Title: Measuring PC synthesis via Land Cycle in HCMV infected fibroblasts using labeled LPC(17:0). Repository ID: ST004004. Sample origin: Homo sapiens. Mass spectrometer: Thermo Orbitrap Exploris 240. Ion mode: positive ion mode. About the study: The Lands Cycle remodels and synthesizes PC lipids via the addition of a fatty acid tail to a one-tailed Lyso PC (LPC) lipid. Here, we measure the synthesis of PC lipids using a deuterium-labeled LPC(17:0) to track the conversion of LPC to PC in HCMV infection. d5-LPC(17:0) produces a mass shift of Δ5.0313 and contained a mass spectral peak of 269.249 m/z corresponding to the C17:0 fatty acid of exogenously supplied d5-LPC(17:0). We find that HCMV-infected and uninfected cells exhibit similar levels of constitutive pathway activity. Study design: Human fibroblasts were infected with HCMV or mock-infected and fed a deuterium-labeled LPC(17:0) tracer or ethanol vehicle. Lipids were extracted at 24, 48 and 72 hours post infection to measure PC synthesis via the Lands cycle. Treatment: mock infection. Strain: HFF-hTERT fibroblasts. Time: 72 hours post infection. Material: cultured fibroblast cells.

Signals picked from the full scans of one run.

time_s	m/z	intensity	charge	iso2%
515	740.6574	1.5e5	1	-
515	917.6702	6.6e4	-	-
515	847.6940	3.2e5	-	-
515	773.7311	1.1e5	-	-
515	733.7189	6.8e4	-	-
515	1164.8338	6.6e4	-	-
515	864.6457	6.0e4	-	-
515	656.5626	5.9e4	-	-
515	1370.3828	5.0e4	-	-
515	901.8178	4.6e4	-	-
516	800.6980	3.6e5	-	-
516	747.7342	3.0e5	1	15
516	892.6804	7.9e4	-	-
516	747.6701	4.7e4	-	-
516	673.6107	4.6e4	-	-
516	812.6512	4.5e4	-	-
516	462.1468	4.5e4	-	-
517	601.4865	5.2e4	-	-
517	575.5013	4.1e4	-	-
518	644.5962	6.5e4	-	-
518	864.7005	4.6e4	-	-
518	622.6134	2.9e5	1	-
518	758.6060	2.0e5	1	-
518	590.5875	1.1e5	1	-
518	723.7334	4.8e4	-	-
518	802.5694	3.9e4	-	-
519	848.6971	3.3e5	-	-
519	826.7139	2.4e5	-	-
519	648.5586	1.0e5	1	-
519	782.6504	1.0e5	1	-
519	880.6788	9.1e4	1	-
519	608.5980	9.0e4	-	-
519	666.6398	6.9e4	-	-
519	788.6481	6.6e4	-	-
519	709.7184	4.8e4	-	-
519	867.7478	4.4e4	-	-
519	866.7450	4.4e4	-	-
520	913.8183	1.1e5	1	-
520	780.5892	8.2e4	-	-
520	761.6245	6.1e4	-	-
520	885.7106	5.0e4	-	-
520	704.5167	4.4e4	-	-
520	723.6699	2.6e5	-	-
520	794.6869	1.3e5	1	-
520	727.6970	7.9e4	1	-
521	605.5874	2.3e5	1	-
521	610.5431	2.1e5	1	-
521	650.5720	1.1e5	1	-
521	826.6848	1.1e5	-	-
521	680.6193	5.9e4	-	-
521	318.3052	4.3e4	-	-
522	327.2894	2.2e5	1	-
522	643.6036	1.7e5	1	-
522	313.2737	1.6e5	-	-
522	689.6816	1.6e5	1	-
522	570.5504	1.3e5	1	-
522	670.6331	1.0e5	1	-
522	708.6503	9.6e4	1	-
522	797.6254	6.3e4	-	-
522	854.7182	4.6e4	-	-
522	742.6740	4.4e4	-	-
522	729.6615	4.3e4	-	-
522	520.5089	4.1e5	1	-
522	656.5977	4.0e5	1	11
522	694.7186	3.4e5	1	-
522	735.7342	3.4e5	1	16
522	603.5348	3.1e5	1	-
522	698.2554	2.9e5	1	47
522	730.6137	2.1e5	1	-
522	680.7032	1.2e5	1	-
522	692.6559	1.1e5	-	-
522	724.6738	1.1e5	-	-
522	642.6021	9.6e4	-	-
522	761.7307	9.2e4	-	-
522	831.6682	8.5e4	-	-
522	693.6587	8.4e4	-	-
522	732.6483	7.5e4	-	-
522	721.7183	6.2e4	-	-
522	649.5177	5.7e4	-	-
522	893.6784	5.4e4	-	-
522	583.5299	5.3e4	-	-
522	652.6719	5.1e4	-	-
522	666.6875	5.0e4	-	-
522	615.5791	4.9e4	-	-
522	661.6155	4.3e4	-	-
523	825.6824	2.5e5	-	-
523	868.6792	2.4e5	1	20
523	860.6970	1.6e5	-	-
523	838.7142	1.2e5	1	-
523	874.7147	4.8e4	-	-
524	735.5724	4.4e4	-	-
524	662.5726	1.3e5	1	-
525	784.6218	1.4e5	1	-
525	830.6660	1.3e5	-	-
525	667.5273	9.6e4	-	-
525	746.6659	7.8e4	-	-
525	919.6856	7.6e4	1	-
525	873.7103	6.2e4	-	-
525	806.6036	5.7e4	-	-
525	922.6595	4.9e4	-	-
